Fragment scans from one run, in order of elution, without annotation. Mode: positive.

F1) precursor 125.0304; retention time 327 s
97.027 100
102.968 39
83.064 25

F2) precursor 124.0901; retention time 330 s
124.087 100
124.043 12
123.094 10

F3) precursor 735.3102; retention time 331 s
379.153 100
380.155 27
171.087 15
287.202 14
227.129 12
112.034 12
137.100 12
157.085 12
267.111 12
653.038 12
733.395 11
714.394 11
431.182 9
509.740 9
114.073 9
381.152 9
277.056 8
377.173 8

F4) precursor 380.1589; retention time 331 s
380.155 100
152.066 40
194.193 29
278.978 29
212.910 29
332.216 28
285.118 27
359.156 27
274.042 24
341.140 24

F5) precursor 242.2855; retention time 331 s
242.284 100
240.274 13

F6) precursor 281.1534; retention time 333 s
219.172 100
263.228 35
97.067 28
279.226 27
151.147 25
161.098 24
177.035 23
163.148 22
196.992 21
107.084 21
264.272 20
264.233 20
279.137 19
175.141 19
239.166 18
184.169 18
221.080 18
233.966 18

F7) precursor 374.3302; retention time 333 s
255.232 100
374.326 72
256.237 16

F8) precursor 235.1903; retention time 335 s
86.096 100
206.988 32
191.117 27

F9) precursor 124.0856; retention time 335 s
124.088 100
124.040 54

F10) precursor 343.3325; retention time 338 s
255.233 100
282.281 74
343.333 20
181.094 14
109.099 13
256.232 13
145.104 11
283.284 11
77.002 10
341.195 9
123.045 8
172.088 8
232.212 8
324.916 7
326.316 7
125.055 7
291.258 7
325.254 7

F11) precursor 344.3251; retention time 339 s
255.229 100
282.281 96
98.985 21
235.170 20
237.111 18
290.909 17
247.094 17
301.146 16
328.282 15
208.992 11
289.052 10
271.197 8
245.083 7
259.102 7
256.219 5

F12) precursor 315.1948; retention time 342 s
315.192 100
187.113 84
227.141 56
199.109 44
279.236 26
107.083 23
123.111 17
196.982 16
188.110 14
270.197 14
247.167 11
181.101 6
84.958 5

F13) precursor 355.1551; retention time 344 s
355.150 100
331.303 27
331.194 25
313.292 23
282.283 23
333.192 19
314.360 15
207.852 12
353.236 12
142.938 12
313.189 12
314.659 12
330.333 12
211.089 11
314.189 11
250.252 9
332.007 9
315.192 8

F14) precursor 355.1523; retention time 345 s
355.156 100
313.193 20
331.304 20
331.196 19
137.056 17
147.064 16
332.309 16
227.204 16
107.049 15
332.203 14
195.176 13
275.226 13
314.295 13
321.277 12
353.210 12
297.205 10
337.192 10
255.248 8

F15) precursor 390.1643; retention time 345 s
269.248 100
388.345 50
367.145 33
385.154 28
270.249 27
113.061 26
202.975 24
342.989 18
349.128 18
237.122 16
310.135 15
373.322 14
259.168 13
264.878 12
280.159 12
245.074 11
305.201 11
159.100 10

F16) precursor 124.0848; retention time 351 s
124.087 100
124.039 34
124.111 12
123.126 10
123.080 9
124.064 8

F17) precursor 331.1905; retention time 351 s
106.089 100
151.099 81
212.240 74
312.318 71
315.237 62
187.111 57
297.227 41
207.119 30
225.125 22
123.081 19
224.819 17

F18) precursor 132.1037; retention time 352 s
132.102 100
86.096 53
97.988 9

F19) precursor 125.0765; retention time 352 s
124.085 100
125.079 64
124.040 32
125.110 23
125.033 22

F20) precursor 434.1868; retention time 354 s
393.159 100
411.177 88
331.215 42
412.175 31
413.189 31
282.098 28
274.121 27
89.060 25
379.328 24
393.360 24
431.193 23
356.209 21
402.048 20
429.200 19
261.095 19
242.152 18
231.125 17
243.160 17

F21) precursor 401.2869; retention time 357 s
401.293 100
296.294 24
399.358 19
399.176 17
104.045 15
308.947 14
363.279 13
298.301 12
240.104 10
354.259 10
281.244 8
323.220 8
353.189 6
297.298 5
376.370 3

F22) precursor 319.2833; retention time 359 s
151.098 100
319.288 59
216.971 23
107.071 21
157.106 20
89.061 19
138.072 18
258.253 18
173.134 17
248.200 17
133.089 16
225.096 13
113.137 6
151.166 4

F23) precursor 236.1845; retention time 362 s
86.098 100
148.908 40
111.043 33
211.950 33
190.999 31
117.995 30

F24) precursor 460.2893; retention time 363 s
363.308 100
195.119 22
364.320 20
380.336 18
171.134 12
109.099 9
458.329 9
375.175 8
193.127 7
329.159 7
436.206 7
283.257 7
335.042 7
402.369 6
239.133 6
317.066 6
342.267 6
308.269 5

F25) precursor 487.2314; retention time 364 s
487.230 100
471.331 26
442.196 11
419.179 10
359.208 10
233.191 7
255.097 7
234.153 6
338.263 6
197.122 6
177.118 6
360.242 5
313.261 5
343.245 5
359.236 5
467.355 4
289.001 4
473.344 4

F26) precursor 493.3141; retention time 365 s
493.309 100
283.270 16
336.049 13
169.089 12
177.121 12
176.979 11
417.246 11
419.156 10
193.124 10
305.089 9
255.245 8
305.199 8
325.190 8
459.312 8
411.106 7
437.204 5
237.101 5
442.181 5

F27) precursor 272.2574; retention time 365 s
231.142 100
109.102 94
235.197 82
255.227 66
253.221 63
236.214 62
195.099 58
254.246 22

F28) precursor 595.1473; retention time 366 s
577.132 100
578.136 38
193.050 27
385.093 14
593.280 10
386.094 9
441.360 7
194.049 7
479.990 6
295.127 6
412.191 6
100.117 6
293.114 5
517.386 5
595.149 5
415.234 5
149.021 5
327.196 5

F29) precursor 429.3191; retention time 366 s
429.323 100
309.276 23
136.919 13
127.110 12
213.163 12
141.092 10
342.226 6
371.160 6
303.164 5
427.231 4
317.100 3
324.333 2

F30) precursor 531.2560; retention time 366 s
531.254 100
411.305 12
349.185 11
201.175 8
177.111 7
346.162 6
399.239 6
319.216 6
456.349 6
227.129 6
517.328 6
195.058 6
247.174 5
428.310 5
243.137 5
235.203 5
485.246 5
292.189 5

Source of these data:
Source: Homo sapiens
Acquired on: maXis
Study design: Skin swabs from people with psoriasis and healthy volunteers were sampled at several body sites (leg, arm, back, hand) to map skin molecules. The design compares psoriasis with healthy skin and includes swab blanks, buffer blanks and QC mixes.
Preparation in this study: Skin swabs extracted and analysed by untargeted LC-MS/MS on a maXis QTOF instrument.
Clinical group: healthy
Material: skin swab
Study: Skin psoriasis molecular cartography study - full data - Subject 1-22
